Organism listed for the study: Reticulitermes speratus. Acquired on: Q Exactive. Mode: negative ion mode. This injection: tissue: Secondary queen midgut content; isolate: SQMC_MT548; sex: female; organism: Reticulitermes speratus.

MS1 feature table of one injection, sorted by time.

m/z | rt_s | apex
671.8111 | 3447 | 2.2e4
430.8943 | 3447 | 1.7e4
262.8580 | 3447 | 1.6e4
235.9185 | 3447 | 1.5e4
401.9258 | 3447 | 1.5e4
296.8818 | 3449 | 2.5e4
344.9450 | 3449 | 1.9e4
333.9395 | 3449 | 1.8e4
399.9261 | 3449 | 1.8e4
311.8516 | 3452 | 2.9e4
265.1477 | 3452 | 2.3e4
541.7850 | 3452 | 2.1e4
278.9870 | 3452 | 1.5e4
386.0508 | 3452 | 1.4e4
253.1441 | 3452 | 1.3e4
569.8889 | 3454 | 3.0e4
471.7830 | 3454 | 2.8e4
496.0461 | 3454 | 2.5e4
677.6984 | 3454 | 2.5e4
395.9263 | 3454 | 2.4e4
498.1781 | 3454 | 2.3e4
404.9214 | 3454 | 1.3e4
662.7114 | 3456 | 2.8e4
567.7936 | 3456 | 2.7e4
252.9962 | 3456 | 2.7e4
728.6961 | 3456 | 2.0e4
420.9847 | 3456 | 1.8e4
600.9065 | 3456 | 1.7e4
416.0254 | 3458 | 2.9e4
654.7194 | 3458 | 1.9e4
411.9162 | 3458 | 1.9e4
378.7778 | 3458 | 1.8e4
274.8586 | 3458 | 1.6e4
295.0432 | 3458 | 1.4e4
464.0278 | 3458 | 1.3e4
355.1005 | 3460 | 3.6e4
231.9171 | 3460 | 1.7e4
441.9730 | 3460 | 1.7e4
544.7825 | 3460 | 1.6e4
342.8540 | 3463 | 2.7e4
507.7966 | 3463 | 2.0e4
376.9632 | 3463 | 1.9e4
343.0445 | 3463 | 1.7e4
377.8440 | 3463 | 1.6e4
621.7286 | 3465 | 2.6e4
506.0761 | 3465 | 1.9e4
453.0038 | 3465 | 1.9e4
459.7813 | 3465 | 1.8e4
512.7929 | 3465 | 1.4e4
334.9550 | 3465 | 1.3e4
297.8268 | 3467 | 2.8e4
468.0146 | 3467 | 2.6e4
490.7537 | 3467 | 1.9e4
371.8999 | 3467 | 1.4e4
373.9785 | 3469 | 3.0e4
509.7960 | 3469 | 2.7e4
504.8015 | 3469 | 2.3e4
312.1717 | 3469 | 2.3e4
365.8838 | 3469 | 2.3e4
372.0069 | 3469 | 2.2e4
484.8338 | 3469 | 2.1e4
344.9784 | 3469 | 1.9e4
260.9159 | 3469 | 1.3e4
325.9930 | 3471 | 3.1e4
323.8997 | 3471 | 2.3e4
300.0046 | 3471 | 1.9e4
520.7743 | 3471 | 1.7e4
383.8561 | 3471 | 1.7e4
226.9623 | 3471 | 1.7e4
646.7138 | 3471 | 1.5e4
348.8950 | 3471 | 1.4e4
434.8919 | 3471 | 1.4e4
340.8536 | 3473 | 3.4e4
484.7887 | 3473 | 3.1e4
350.9102 | 3473 | 3.1e4
324.8454 | 3473 | 2.9e4
326.8293 | 3473 | 2.8e4
308.8572 | 3473 | 2.5e4
328.9566 | 3473 | 2.5e4
537.7474 | 3473 | 2.4e4
321.9073 | 3473 | 2.3e4
377.8613 | 3473 | 1.9e4
325.9597 | 3473 | 1.8e4
644.7152 | 3473 | 1.8e4
334.8634 | 3473 | 1.6e4
637.7028 | 3475 | 2.8e4
469.9259 | 3475 | 2.7e4
525.8427 | 3475 | 2.2e4
434.0361 | 3475 | 1.8e4
553.8868 | 3475 | 1.7e4
555.7402 | 3475 | 1.4e4
226.9228 | 3475 | 1.3e4
411.9525 | 3477 | 2.4e4
539.7472 | 3477 | 1.9e4
326.8464 | 3477 | 1.5e4
307.0055 | 3477 | 1.4e4
383.8802 | 3479 | 3.3e4
299.8656 | 3479 | 1.5e4
471.8351 | 3479 | 1.5e4
535.2258 | 3481 | 2.7e4
